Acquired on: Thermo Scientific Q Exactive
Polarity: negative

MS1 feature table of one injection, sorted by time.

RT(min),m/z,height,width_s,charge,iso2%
10.90,406.150,4.0e4,4,-,-
10.92,123.902,4.0e5,20,-,-
10.92,95.980,2.5e5,74,-,-
10.92,200.054,2.1e5,17,-,-
10.92,109.041,1.3e5,169,-,-
10.92,125.899,1.3e5,16,-,-
10.92,120.016,8.1e4,67,-,-
10.92,107.036,7.6e4,18,-,-
10.92,274.061,6.4e4,17,-,-
10.92,166.014,6.1e4,44,-,-
10.92,134.865,6.0e4,18,-,-
10.92,131.084,5.6e4,18,-,-
10.92,91.030,5.5e4,17,-,-
10.92,114.056,5.5e4,20,-,-
10.92,123.056,4.6e4,23,-,-
10.94,225.015,1.6e5,18,-,-
10.94,198.954,7.4e4,77,-,-
10.94,222.016,7.1e4,18,-,-
10.94,232.012,6.5e4,18,-,-
10.94,127.897,6.0e4,21,-,-
10.94,80.012,4.4e4,37,-,-
10.97,258.083,8.1e4,23,-,-
10.97,114.936,5.8e4,21,-,-
10.97,250.145,4.7e4,80,-,-
10.97,134.866,4.3e4,20,-,-
10.97,147.946,4.1e4,26,-,-
10.99,130.040,1.7e5,24,-,-
10.99,100.986,1.3e5,48,-,-
10.99,232.979,5.9e4,71,-,-
10.99,164.035,4.9e4,44,-,-
10.99,262.028,4.8e4,17,-,-
11.01,129.092,2.3e5,156,-,-
11.01,94.951,6.3e4,33,-,-
11.04,155.082,1.4e5,10,-,-
11.04,157.098,1.0e5,14,-,-
11.04,94.951,6.7e4,41,-,-
11.04,122.967,4.9e4,31,-,-
11.04,180.926,4.1e4,33,-,-
11.06,101.981,5.0e4,40,-,-
11.06,115.007,4.4e4,14,-,-
11.09,211.000,9.1e4,48,-,-
11.09,286.974,5.4e4,30,-,-
11.11,131.035,2.8e5,11,-,-
11.11,182.988,5.8e4,27,-,-
11.13,130.135,1.5e5,19,-,-
11.13,95.010,6.7e4,20,-,-
11.16,172.958,4.1e5,73,-,-
11.16,101.061,4.0e5,29,-,-
11.16,87.045,3.5e5,121,-,-
11.16,112.052,2.5e5,23,-,-
11.18,204.970,2.0e5,34,-,-
11.18,176.984,9.9e4,68,-,-
11.18,204.913,5.2e4,26,-,-
11.18,244.906,4.0e4,21,-,-
11.21,181.009,3.2e5,41,1,35
11.21,144.975,8.1e4,38,-,-
11.23,116.111,3.9e5,10,-,-
11.23,162.960,2.9e5,30,-,-
11.23,188.939,1.7e5,27,-,-
11.23,270.942,9.4e4,24,-,-
11.23,310.935,4.5e4,26,-,-
11.25,228.932,1.9e5,27,-,-
11.25,294.904,6.5e4,20,-,-
11.28,145.050,1.1e5,20,-,-
11.28,246.981,8.9e4,45,-,-
11.28,143.991,7.4e4,30,-,-
11.30,135.895,4.2e4,16,-,-
11.33,134.895,4.0e5,21,-,-
11.33,136.892,1.4e5,19,-,-
11.35,236.953,8.7e4,10,-,-
11.35,140.964,8.5e4,6,-,-
11.35,195.906,8.2e4,16,-,-
11.37,141.071,8.4e4,11,-,-
11.37,120.987,5.8e4,10,-,-
11.37,225.027,4.3e4,11,-,-
11.40,116.032,2.6e5,7,-,-
11.40,283.998,4.9e4,10,-,-
11.42,122.045,3.9e5,6,-,-
11.42,104.034,3.3e5,6,-,-
11.42,117.929,3.2e5,11,1,-
11.42,221.157,9.0e4,8,-,-
11.42,94.038,6.9e4,6,-,-
11.42,131.084,5.2e4,35,-,-
11.42,88.040,4.4e4,7,-,-
11.44,130.039,1.3e5,42,-,-
11.44,251.048,9.5e4,41,-,-
11.44,140.963,8.6e4,17,-,-
11.44,248.973,7.8e4,140,-,-
11.44,101.013,4.2e4,11,-,-
11.47,359.125,3.5e5,18,1,-
11.47,92.063,2.6e5,6,-,-
11.47,245.222,2.2e5,4,-,-
11.47,74.044,1.9e5,4,-,-
11.47,118.083,1.2e5,6,-,-
11.47,219.010,1.2e5,7,-,-
11.47,185.046,8.0e4,13,-,-
11.47,461.148,5.3e4,17,-,-
11.47,303.012,4.4e4,15,-,-
11.49,76.039,3.0e5,7,-,-
11.49,475.133,1.3e5,38,-,-
